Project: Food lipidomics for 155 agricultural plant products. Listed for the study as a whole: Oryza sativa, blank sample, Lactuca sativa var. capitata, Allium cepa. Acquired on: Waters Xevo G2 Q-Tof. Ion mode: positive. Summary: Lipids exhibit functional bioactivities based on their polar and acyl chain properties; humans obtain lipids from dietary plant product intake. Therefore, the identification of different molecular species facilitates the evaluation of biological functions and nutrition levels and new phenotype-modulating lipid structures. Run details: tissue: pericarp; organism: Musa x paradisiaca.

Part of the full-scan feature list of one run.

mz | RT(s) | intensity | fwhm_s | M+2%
839.7659 | 577 | 2.9e2 | 15 | -
1430.3665 | 579 | 5.4e2 | 13 | -
1410.3137 | 579 | 5.2e2 | 7 | -
701.6174 | 579 | 4.1e2 | 11 | -
111.0915 | 579 | 3.6e2 | 7 | -
919.8413 | 579 | 3.1e2 | 8 | -
147.9310 | 581 | 1.1e3 | 25 | -
1406.2654 | 581 | 1.1e3 | 17 | -
691.5066 | 581 | 4.5e2 | 30 | -
811.5483 | 581 | 4.0e2 | 6 | -
740.7385 | 582 | 8.5e2 | 10 | -
167.0368 | 582 | 4.9e2 | 14 | -
251.1882 | 582 | 3.1e2 | 10 | -
712.4811 | 582 | 3.0e2 | 7 | -
994.8820 | 582 | 1.5e3 | 5 | -
1381.2684 | 582 | 1.2e3 | 6 | -
766.7441 | 582 | 8.4e2 | 5 | -
1039.9815 | 582 | 5.9e2 | 10 | -
918.8319 | 582 | 5.8e2 | 8 | -
151.1211 | 582 | 3.7e2 | 23 | -
777.7950 | 583 | 7.8e2 | 6 | -
880.8219 | 583 | 7.1e2 | 10 | -
423.2983 | 583 | 4.9e2 | 6 | -
1354.2574 | 584 | 6.8e2 | 6 | -
1428.3116 | 584 | 6.2e2 | 3 | -
880.8373 | 584 | 5.0e2 | 13 | -
1335.2610 | 584 | 4.3e2 | 9 | -
161.1306 | 584 | 4.0e2 | 9 | -
128.1072 | 584 | 3.3e2 | 20 | -
1360.2941 | 585 | 1.5e3 | 6 | -
706.6533 | 585 | 4.0e2 | 6 | -
190.9595 | 586 | 7.1e2 | 9 | -
1351.3247 | 586 | 6.8e2 | 12 | -
906.8469 | 586 | 6.3e2 | 9 | -
724.7028 | 586 | 5.6e2 | 5 | -
714.5014 | 586 | 5.6e2 | 10 | -
908.8286 | 586 | 4.8e2 | 6 | -
111.0899 | 586 | 4.3e2 | 9 | -
691.4963 | 586 | 3.4e2 | 8 | -
688.5118 | 586 | 3.2e2 | 4 | -
